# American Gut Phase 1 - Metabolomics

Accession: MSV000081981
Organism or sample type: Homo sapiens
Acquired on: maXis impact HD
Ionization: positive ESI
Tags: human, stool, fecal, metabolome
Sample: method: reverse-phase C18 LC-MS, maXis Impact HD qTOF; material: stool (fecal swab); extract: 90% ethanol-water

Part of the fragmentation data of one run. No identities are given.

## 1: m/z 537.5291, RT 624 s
peak 81.028 8 | peak 101.072 9 | peak 132.101 10 | peak 158.960 9 | peak 186.117 8 | peak 187.118 15 | peak 199.136 15 | peak 200.949 8 | peak 234.976 7 | peak 252.876 8 | peak 254.251 9 | peak 281.296 12 | peak 282.278 100 | peak 283.279 22 | peak 284.267 6 | peak 284.288 8 | peak 299.305 30 | peak 300.997 6 | peak 320.980 6 | peak 336.808 6 | peak 340.292 7 | peak 350.890 8 | peak 355.309 20 | peak 358.223 8 | peak 359.218 8 | peak 375.826 8 | peak 405.224 8 | peak 437.988 8 | peak 445.896 7 | peak 477.158 8 | peak 479.324 18 | peak 480.336 12 | peak 492.256 9 | peak 535.085 8 | peak 535.322 13 | peak 537.534 74

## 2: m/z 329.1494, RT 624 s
peak 80.944 5 | peak 88.073 12 | peak 90.976 17 | peak 245.874 6 | peak 261.074 5 | peak 283.150 7 | peak 312.325 7 | peak 327.213 6 | peak 327.248 17 | peak 329.154 100

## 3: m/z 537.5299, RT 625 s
peak 105.070 4 | peak 136.098 6 | peak 174.114 3 | peak 187.125 7 | peak 195.800 4 | peak 199.130 4 | peak 213.141 5 | peak 216.923 4 | peak 233.976 4 | peak 256.268 3 | peak 274.794 7 | peak 281.292 7 | peak 282.006 4 | peak 282.277 100 | peak 283.280 16 | peak 284.267 5 | peak 284.333 4 | peak 299.312 26 | peak 300.230 4 | peak 300.319 6 | peak 303.201 3 | peak 310.308 5 | peak 318.790 5 | peak 343.237 4 | peak 354.942 4 | peak 355.306 6 | peak 370.332 6 | peak 371.115 3 | peak 397.222 5 | peak 417.753 4 | peak 459.210 4 | peak 479.322 10 | peak 491.212 4 | peak 534.317 4 | peak 534.523 3 | peak 537.529 53

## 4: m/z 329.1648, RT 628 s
peak 124.081 79 | peak 133.001 60 | peak 158.964 69 | peak 162.120 64 | peak 172.119 74 | peak 222.860 50 | peak 283.139 62 | peak 304.035 50 | peak 310.304 38 | peak 327.252 100 | peak 327.372 60

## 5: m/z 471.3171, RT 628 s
peak 336.980 32 | peak 337.209 42 | peak 349.175 32 | peak 386.986 28 | peak 405.944 49 | peak 423.326 34 | peak 427.240 54 | peak 431.287 26 | peak 468.374 42 | peak 468.534 100 | peak 468.982 45 | peak 469.326 52 | peak 469.482 31

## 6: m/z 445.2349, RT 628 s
peak 89.064 8 | peak 101.066 7 | peak 211.129 7 | peak 333.773 7 | peak 399.227 9 | peak 400.247 7 | peak 443.163 9 | peak 443.301 17 | peak 445.238 100

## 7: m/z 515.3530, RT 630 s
peak 85.104 5 | peak 90.973 5 | peak 240.198 5 | peak 262.251 5 | peak 283.252 5 | peak 300.224 4 | peak 309.037 4 | peak 392.270 3 | peak 449.007 3 | peak 457.346 3 | peak 458.821 4 | peak 469.236 4 | peak 469.300 4 | peak 469.361 5 | peak 504.856 5 | peak 512.477 5 | peak 512.536 5 | peak 513.254 4 | peak 513.338 6 | peak 513.386 3 | peak 513.512 12 | peak 515.352 100

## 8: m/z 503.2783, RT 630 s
peak 116.073 3 | peak 307.113 2 | peak 353.057 3 | peak 368.994 3 | peak 373.256 2 | peak 389.956 4 | peak 394.949 2 | peak 399.229 3 | peak 400.235 4 | peak 415.232 3 | peak 433.302 2 | peak 441.891 2 | peak 446.982 4 | peak 457.280 7 | peak 458.280 3 | peak 466.159 4 | peak 482.873 4 | peak 500.354 4 | peak 501.284 2 | peak 501.340 12 | peak 503.283 100

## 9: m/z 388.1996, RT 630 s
peak 80.945 18 | peak 90.975 27 | peak 216.924 18 | peak 323.143 19 | peak 341.058 18 | peak 341.209 16 | peak 344.208 26 | peak 368.296 13 | peak 385.253 13 | peak 386.259 50 | peak 388.195 100

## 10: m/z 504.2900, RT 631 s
peak 92.977 13 | peak 124.933 11 | peak 263.201 12 | peak 295.099 7 | peak 300.986 14 | peak 342.327 7 | peak 368.978 9 | peak 371.169 10 | peak 400.247 9 | peak 404.190 9 | peak 437.189 11 | peak 445.246 7 | peak 457.276 15 | peak 499.115 10 | peak 501.034 9 | peak 501.338 39 | peak 502.506 7 | peak 504.295 100
